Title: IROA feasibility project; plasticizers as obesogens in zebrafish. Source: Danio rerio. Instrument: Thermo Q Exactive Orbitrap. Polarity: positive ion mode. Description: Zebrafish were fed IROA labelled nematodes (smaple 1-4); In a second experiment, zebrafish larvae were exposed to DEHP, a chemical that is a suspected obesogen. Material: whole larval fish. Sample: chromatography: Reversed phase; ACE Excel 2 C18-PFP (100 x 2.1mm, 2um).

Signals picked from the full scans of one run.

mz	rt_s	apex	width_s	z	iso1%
104.107	816	4.6e4	6	-	-
444.307	817	9.0e4	3	1	21
437.205	817	6.3e4	3	1	25
457.301	817	6.1e4	3	1	31
430.292	817	5.3e4	3	1	22
271.227	818	9.0e4	2	1	16
79.018	818	7.4e4	3	-	-
324.286	819	2.8e5	3	1	18
264.253	819	1.1e5	3	1	17
90.507	819	4.5e4	7	-	-
247.226	820	3.6e5	3	1	16
107.070	820	4.2e4	3	-	-
79.018	821	7.1e4	1	-	-
153.127	821	4.4e4	3	-	-
89.507	821	4.3e4	17	-	-
170.097	821	6.8e4	3	-	-
251.127	822	5.7e4	3	1	15
79.018	822	6.7e4	1	-	-
282.279	823	7.2e4	3	1	24
258.279	823	2.4e5	4	1	19
322.272	823	7.3e4	3	1	18
240.232	824	8.7e4	23	1	20
211.205	824	4.9e4	6	-	-
271.227	825	7.0e4	7	1	22
81.521	826	2.5e5	4	-	-
297.241	826	6.4e4	4	1	25
117.070	826	4.5e4	3	-	-
319.223	827	4.6e4	4	1	19
251.070	828	2.2e5	2	1	16
325.144	828	1.1e5	3	1	22
267.195	828	9.2e4	3	1	15
197.095	828	5.4e4	3	-	-
79.018	829	7.0e4	4	-	-
221.117	829	7.0e4	2	1	17
88.076	829	1.3e5	23	-	-
219.175	830	8.5e4	3	1	17
237.184	830	5.5e4	3	-	-
260.200	830	4.5e4	3	1	22
143.106	831	4.3e4	3	-	-
193.158	833	4.2e4	3	-	-
